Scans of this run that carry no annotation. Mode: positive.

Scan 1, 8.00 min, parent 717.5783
184.073 (116), 411.312 (22), 420.316 (66), 610.278 (79), 717.580 (999)

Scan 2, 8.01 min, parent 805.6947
184.073 (211), 185.076 (67), 186.077 (55), 187.078 (21), 622.478 (24), 622.511 (21), 745.512 (19), 746.465 (52), 803.689 (31), 805.693 (999)

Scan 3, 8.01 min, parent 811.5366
184.074 (209), 217.019 (437), 617.164 (38), 617.509 (999), 617.566 (79), 631.615 (98), 792.673 (45), 793.675 (337), 809.076 (45), 811.538 (427)

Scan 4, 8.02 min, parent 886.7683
86.101 (43), 146.981 (36), 184.074 (40), 198.089 (33), 681.620 (52), 703.589 (123), 827.595 (666), 827.641 (170), 886.768 (999)

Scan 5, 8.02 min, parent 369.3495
81.073 (112), 147.114 (150), 175.146 (55), 257.252 (66), 369.349 (999)

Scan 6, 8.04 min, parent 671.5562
149.134 (76), 164.117 (60), 203.198 (89), 265.255 (51), 315.271 (153), 339.290 (999), 603.532 (596), 653.541 (160), 671.551 (678)

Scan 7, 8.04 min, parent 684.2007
207.034 (37), 221.085 (56), 266.999 (31), 281.051 (39), 295.102 (17), 341.017 (221), 355.070 (121), 400.983 (28), 429.088 (307), 684.202 (999)

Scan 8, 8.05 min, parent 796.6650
184.073 (698), 264.271 (67), 434.338 (52), 602.622 (61), 616.601 (195), 634.625 (157), 737.443 (135), 737.556 (281), 747.479 (91), 796.666 (999)

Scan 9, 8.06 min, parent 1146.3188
281.051 (43), 341.021 (19), 355.071 (125), 371.103 (95), 429.083 (85), 445.117 (108), 503.109 (47), 519.146 (29), 1111.289 (84), 1146.325 (999)

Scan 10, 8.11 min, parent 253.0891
59.065 (493), 114.953 (42), 116.968 (781), 134.978 (64), 152.990 (34), 195.036 (999), 253.087 (106)

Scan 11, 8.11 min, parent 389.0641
116.969 (371), 134.979 (43), 195.036 (999), 371.054 (184), 389.061 (53)

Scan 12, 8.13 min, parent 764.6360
467.371 (131), 491.373 (243), 575.506 (169), 579.533 (999), 623.491 (41), 764.635 (663)

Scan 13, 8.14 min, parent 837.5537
654.614 (638), 778.606 (999)

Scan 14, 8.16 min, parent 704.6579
184.074 (275), 185.077 (39), 704.657 (999)

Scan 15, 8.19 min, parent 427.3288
146.879 (44), 162.944 (69), 180.958 (73), 222.024 (27), 264.266 (117), 418.320 (239), 427.327 (999)

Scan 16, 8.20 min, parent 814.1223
124.999 (75), 184.073 (999), 811.108 (63)

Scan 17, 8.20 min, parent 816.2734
125.000 (50), 184.073 (999), 797.693 (53)

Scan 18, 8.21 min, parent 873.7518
184.073 (208), 815.697 (999), 873.748 (69)

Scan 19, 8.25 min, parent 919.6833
654.626 (46), 778.605 (111), 837.627 (23), 837.681 (446), 889.652 (14), 901.670 (14), 916.760 (36), 919.684 (999)

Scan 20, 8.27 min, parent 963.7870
282.281 (127), 283.283 (43), 583.511 (28), 584.513 (48), 866.676 (114), 892.720 (45), 904.698 (21), 905.713 (65), 905.734 (47), 963.787 (999)

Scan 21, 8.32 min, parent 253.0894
59.064 (420), 116.969 (725), 134.979 (56), 195.036 (999), 253.090 (88)

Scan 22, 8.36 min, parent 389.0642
116.969 (393), 134.979 (45), 195.036 (999), 371.053 (160), 389.066 (55)

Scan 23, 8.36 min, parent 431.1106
116.968 (203), 195.036 (774), 237.083 (999), 431.109 (90)

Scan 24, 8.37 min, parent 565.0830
116.969 (31), 195.037 (302), 268.951 (41), 310.998 (54), 329.006 (128), 353.039 (36), 371.054 (999), 565.081 (64)

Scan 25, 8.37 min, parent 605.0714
217.016 (999), 278.290 (51), 411.042 (837), 587.050 (258), 605.067 (296)

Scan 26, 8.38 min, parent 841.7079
184.074 (219), 781.500 (21), 782.631 (92), 783.558 (44), 834.678 (567), 841.708 (999)

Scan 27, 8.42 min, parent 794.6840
184.073 (51), 252.266 (12), 264.268 (117), 282.281 (16), 614.629 (32), 616.632 (40), 632.636 (21), 759.655 (21), 776.604 (17), 794.685 (999)

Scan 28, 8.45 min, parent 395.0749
98.939 (104), 140.987 (173), 140.999 (44), 201.046 (999), 233.986 (57), 377.057 (92), 395.075 (910)

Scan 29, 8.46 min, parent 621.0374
146.875 (36), 148.887 (37), 232.985 (144), 324.909 (274), 427.011 (999), 445.023 (126), 603.022 (638)

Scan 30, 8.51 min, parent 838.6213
217.018 (103), 644.594 (999), 779.609 (77), 838.626 (549)

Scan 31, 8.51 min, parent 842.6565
116.969 (75), 184.072 (107), 185.077 (49), 195.036 (736), 411.172 (29), 630.617 (116), 648.629 (37), 779.613 (27), 782.530 (27), 842.667 (999)

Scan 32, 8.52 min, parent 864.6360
217.018 (40), 670.608 (999), 864.643 (435)

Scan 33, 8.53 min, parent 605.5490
217.019 (27), 224.238 (22), 236.237 (106), 237.242 (97), 250.255 (43), 255.248 (21), 411.042 (38), 575.594 (25), 587.585 (52), 605.549 (999)

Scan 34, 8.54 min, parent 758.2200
147.065 (18), 221.084 (35), 281.051 (191), 326.965 (19), 341.018 (85), 355.070 (56), 415.036 (55), 429.088 (99), 503.106 (161), 758.221 (999)

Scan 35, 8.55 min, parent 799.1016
217.018 (525), 393.040 (35), 411.047 (999), 587.055 (222), 605.076 (315), 781.083 (99), 799.101 (151)

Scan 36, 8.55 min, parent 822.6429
184.074 (76), 217.017 (135), 361.276 (45), 462.375 (38), 628.598 (999), 763.576 (32), 763.630 (58)

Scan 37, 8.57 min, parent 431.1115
116.968 (202), 134.979 (43), 195.036 (669), 237.082 (999), 431.109 (48)

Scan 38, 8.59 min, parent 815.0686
184.074 (33), 324.909 (59), 427.012 (622), 445.021 (52), 500.928 (34), 603.028 (999), 621.038 (926), 797.055 (673), 815.068 (436)

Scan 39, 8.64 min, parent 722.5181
282.277 (999), 451.218 (37), 452.217 (92)

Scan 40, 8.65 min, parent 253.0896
59.064 (402), 116.969 (818), 134.978 (57), 152.990 (52), 195.036 (999), 253.088 (69)

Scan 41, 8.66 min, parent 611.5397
67.057 (178), 83.086 (50), 355.070 (205), 356.063 (205), 611.538 (999)

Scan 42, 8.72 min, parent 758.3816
147.067 (15), 184.075 (270), 221.084 (45), 281.053 (151), 341.013 (22), 355.072 (181), 429.087 (149), 503.096 (63), 503.107 (108), 758.379 (999)

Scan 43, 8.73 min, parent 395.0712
98.940 (39), 140.986 (116), 158.999 (39), 201.043 (999), 201.066 (62), 219.058 (65), 232.981 (140), 294.022 (60), 395.076 (554)

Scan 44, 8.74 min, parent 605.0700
217.018 (999), 411.047 (752), 587.054 (129)

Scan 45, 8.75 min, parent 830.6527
116.969 (54), 184.073 (720), 195.035 (999), 471.067 (83), 689.635 (212), 723.333 (103), 723.358 (78), 743.442 (79), 770.498 (48), 771.490 (192)

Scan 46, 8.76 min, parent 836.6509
184.074 (25), 361.274 (131), 378.410 (17), 476.388 (122), 484.276 (27), 642.622 (167), 653.546 (14), 653.599 (22), 695.632 (35), 836.652 (999)

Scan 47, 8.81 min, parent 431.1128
116.969 (211), 134.979 (38), 195.036 (633), 237.083 (999), 431.112 (72)

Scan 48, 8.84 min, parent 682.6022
383.314 (226), 385.341 (120), 409.332 (342), 437.362 (176), 549.479 (77), 577.517 (360), 622.296 (64), 664.651 (292), 665.468 (151), 682.594 (999)

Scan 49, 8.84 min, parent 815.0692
324.908 (48), 427.011 (650), 445.018 (40), 603.028 (999), 621.039 (947), 673.656 (32), 797.056 (699), 815.066 (429)

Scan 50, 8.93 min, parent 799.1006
217.017 (559), 411.046 (999), 587.053 (120), 605.075 (308), 781.083 (65), 799.102 (122)

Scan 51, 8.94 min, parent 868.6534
217.018 (96), 672.622 (68), 673.628 (300), 674.632 (999), 810.602 (30)

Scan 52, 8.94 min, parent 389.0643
116.969 (378), 134.979 (49), 195.036 (999), 371.054 (165), 389.064 (43)

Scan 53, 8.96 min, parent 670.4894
193.193 (215), 273.280 (170), 355.077 (436), 550.282 (121), 670.495 (999)

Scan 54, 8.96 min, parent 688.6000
149.132 (999)

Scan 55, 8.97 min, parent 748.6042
184.078 (150), 195.042 (39), 209.013 (60), 492.375 (21), 748.613 (999)

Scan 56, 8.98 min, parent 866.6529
217.022 (92), 625.525 (41), 672.628 (999), 807.632 (47), 808.595 (58), 866.641 (338)

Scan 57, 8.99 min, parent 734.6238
184.072 (205), 435.347 (106), 437.361 (204), 439.384 (66), 489.393 (103), 519.453 (66), 545.472 (71), 609.270 (54), 609.291 (72), 734.626 (999)

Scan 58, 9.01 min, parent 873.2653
59.063 (88), 195.037 (41), 813.073 (41), 873.261 (999)

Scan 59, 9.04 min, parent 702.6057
133.088 (11), 184.072 (40), 333.205 (22), 369.355 (18), 432.357 (25), 604.522 (12), 684.586 (13), 686.648 (88), 700.415 (19), 702.616 (999)

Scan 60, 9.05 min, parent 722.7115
59.064 (133), 184.074 (18), 278.283 (16), 369.350 (17), 425.371 (8), 519.448 (9), 646.639 (30), 664.654 (26), 705.492 (11), 722.713 (999)

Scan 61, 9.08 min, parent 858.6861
116.968 (67), 184.073 (544), 195.036 (999), 646.642 (53), 763.521 (34), 798.460 (33), 856.031 (32)

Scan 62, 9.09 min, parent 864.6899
572.483 (23), 670.665 (571), 782.575 (65), 804.513 (29), 804.558 (31), 806.568 (66), 829.719 (21), 864.688 (999)

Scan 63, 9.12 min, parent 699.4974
137.129 (8), 579.531 (204), 601.514 (264), 601.584 (14), 697.322 (15), 699.489 (999)

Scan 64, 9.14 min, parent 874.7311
184.074 (83), 561.487 (66), 575.501 (75), 577.481 (50), 577.515 (59), 601.515 (96), 615.493 (51), 815.601 (31), 857.717 (51), 874.730 (999)

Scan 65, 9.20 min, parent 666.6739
280.301 (27), 284.292 (54), 312.327 (87), 354.368 (31), 630.632 (41), 630.657 (82), 648.640 (134), 648.665 (712), 666.672 (999)

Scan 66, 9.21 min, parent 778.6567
221.048 (250), 461.293 (49), 473.332 (255), 489.328 (43), 725.613 (123), 743.619 (999), 760.658 (47), 761.623 (96), 761.648 (44), 778.658 (645)

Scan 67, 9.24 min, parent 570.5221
142.163 (138), 165.092 (403), 165.110 (64), 429.371 (469), 553.500 (39), 570.522 (999)

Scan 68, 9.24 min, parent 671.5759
147.119 (13), 149.136 (25), 161.132 (13), 175.150 (21), 285.233 (70), 287.278 (9), 303.250 (9), 367.335 (45), 369.356 (238), 671.580 (999)

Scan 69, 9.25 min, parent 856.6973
545.455 (999), 547.471 (913), 573.484 (164), 599.503 (215), 600.506 (254), 625.519 (284), 761.509 (240), 773.540 (217), 791.550 (235), 839.672 (360)

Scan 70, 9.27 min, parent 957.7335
59.065 (42), 361.266 (32), 612.461 (49), 646.492 (70), 649.526 (25), 650.522 (51), 897.452 (83), 897.543 (119), 940.709 (161), 957.736 (999)

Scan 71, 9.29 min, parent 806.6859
184.074 (968), 495.438 (999), 575.499 (379), 577.514 (172), 577.531 (122), 603.531 (112), 623.502 (285), 747.489 (163), 789.658 (411), 806.685 (966)

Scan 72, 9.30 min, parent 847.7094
59.064 (321), 184.070 (483), 474.337 (485), 745.622 (316), 769.596 (222), 787.674 (999), 787.701 (250), 789.588 (375), 829.703 (231), 842.003 (232)

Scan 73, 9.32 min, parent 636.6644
268.300 (220), 286.310 (46), 368.388 (106), 618.650 (262), 618.707 (23), 636.662 (999)

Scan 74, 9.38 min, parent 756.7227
184.075 (319), 236.237 (76), 262.252 (58), 264.270 (112), 502.496 (132), 715.467 (122), 738.442 (75), 738.731 (60), 739.603 (45), 756.721 (999)

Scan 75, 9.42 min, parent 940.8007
601.521 (325), 603.526 (547), 617.514 (188), 623.500 (331), 625.528 (263), 641.518 (293), 667.524 (193), 905.759 (999), 919.703 (191), 923.797 (268)

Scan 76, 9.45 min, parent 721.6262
59.064 (72), 59.072 (20), 184.088 (11), 451.218 (154), 580.527 (117), 661.543 (31), 721.621 (999)

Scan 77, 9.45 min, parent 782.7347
184.073 (999), 236.238 (46), 264.268 (123), 502.497 (201), 523.470 (62), 551.497 (46), 599.496 (128), 723.487 (118), 747.635 (72), 782.733 (830)

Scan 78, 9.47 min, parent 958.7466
195.039 (15), 339.290 (15), 613.475 (40), 615.503 (18), 637.468 (38), 647.499 (307), 649.520 (163), 705.453 (14), 941.719 (109), 958.749 (999)

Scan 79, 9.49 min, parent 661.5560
293.209 (116), 661.551 (999)

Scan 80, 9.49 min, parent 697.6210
59.065 (205), 581.431 (54), 582.551 (161), 615.497 (83), 697.627 (999)

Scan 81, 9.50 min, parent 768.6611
151.076 (76), 184.072 (204), 191.110 (71), 465.448 (59), 533.445 (64), 574.519 (74), 577.518 (165), 627.529 (172), 751.636 (336), 768.662 (999)

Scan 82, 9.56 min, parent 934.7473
339.289 (38), 599.499 (21), 613.479 (49), 621.485 (19), 623.500 (382), 625.516 (243), 647.496 (36), 649.514 (19), 917.719 (148), 934.746 (999)

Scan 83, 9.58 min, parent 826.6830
184.076 (90), 481.421 (108), 491.403 (143), 493.424 (279), 519.439 (160), 522.503 (86), 573.489 (203), 601.514 (90), 625.517 (146), 826.688 (999)

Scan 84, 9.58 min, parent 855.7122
59.067 (19), 561.490 (151), 561.528 (19), 563.504 (38), 575.452 (16), 599.455 (16), 770.628 (34), 838.705 (23), 846.660 (121), 855.708 (999)

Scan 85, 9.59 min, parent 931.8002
59.066 (21), 486.355 (8), 604.536 (12), 626.502 (12), 737.595 (16), 846.655 (33), 880.590 (7), 928.784 (33), 928.848 (14), 931.800 (999)

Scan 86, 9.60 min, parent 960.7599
613.475 (31), 625.523 (78), 639.511 (33), 647.500 (73), 649.516 (620), 651.534 (42), 925.786 (25), 943.734 (153), 943.781 (24), 960.762 (999)

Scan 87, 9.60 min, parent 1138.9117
195.034 (34), 263.244 (30), 265.254 (41), 405.261 (22), 423.273 (48), 557.378 (43), 649.510 (56), 705.526 (346), 705.569 (21), 1138.920 (999)

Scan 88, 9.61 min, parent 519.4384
121.100 (24), 147.062 (107), 325.191 (159), 341.015 (163), 459.085 (189), 519.436 (999)

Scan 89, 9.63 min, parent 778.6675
221.048 (209), 473.331 (261), 479.408 (103), 481.421 (149), 507.445 (116), 519.438 (82), 561.487 (153), 725.608 (187), 743.620 (999), 761.627 (121)

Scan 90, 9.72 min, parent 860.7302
545.451 (65), 547.470 (84), 549.485 (999), 551.501 (648), 571.468 (56), 573.486 (48), 577.514 (160), 587.465 (63), 843.706 (217), 860.728 (999)

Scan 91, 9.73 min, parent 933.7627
59.065 (55), 59.076 (10), 359.145 (25), 495.747 (13), 848.651 (17), 848.678 (233), 916.721 (13), 933.756 (999)

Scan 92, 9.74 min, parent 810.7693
184.073 (820), 236.238 (66), 264.266 (58), 523.470 (406), 530.529 (144), 549.487 (143), 551.499 (330), 808.034 (56), 808.084 (102), 810.770 (999)

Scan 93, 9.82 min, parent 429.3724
116.971 (58), 163.113 (59), 165.089 (232), 177.093 (60), 191.106 (69), 193.021 (103), 195.035 (111), 235.067 (84), 371.055 (165), 429.370 (999)

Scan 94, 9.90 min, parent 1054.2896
221.084 (34), 281.050 (58), 295.109 (46), 341.021 (37), 355.068 (157), 429.077 (44), 429.098 (30), 503.099 (53), 577.121 (27), 1054.289 (999)

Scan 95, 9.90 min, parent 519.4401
81.071 (39), 121.103 (145), 149.137 (18), 195.031 (41), 281.050 (147), 325.228 (79), 326.956 (53), 519.437 (999)

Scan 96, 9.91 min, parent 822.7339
521.447 (64), 523.457 (105), 524.464 (113), 548.470 (82), 549.474 (76), 550.481 (80), 551.479 (69), 576.495 (83), 577.505 (82), 822.735 (999)

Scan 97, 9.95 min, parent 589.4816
161.144 (106), 195.033 (65), 201.044 (341), 217.201 (69), 219.060 (145), 231.208 (42), 313.273 (352), 395.073 (664), 395.103 (74), 589.477 (999)

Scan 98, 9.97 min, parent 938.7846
341.304 (93), 599.501 (199), 617.509 (49), 623.501 (200), 625.519 (203), 627.530 (999), 651.530 (74), 903.739 (53), 920.738 (60), 921.750 (231)

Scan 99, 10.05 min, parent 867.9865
549.490 (122), 552.500 (224), 553.504 (169), 554.511 (157), 577.521 (595), 578.524 (479), 579.521 (831), 580.524 (505), 608.575 (165), 864.707 (999)

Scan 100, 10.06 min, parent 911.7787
59.065 (54), 575.503 (22), 590.512 (23), 597.484 (182), 599.500 (324), 601.517 (259), 625.512 (41), 879.736 (52), 893.851 (26), 911.774 (999)

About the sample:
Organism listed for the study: Homo sapiens/Rattus norvegicus
Method: QTOF positive mode
Project: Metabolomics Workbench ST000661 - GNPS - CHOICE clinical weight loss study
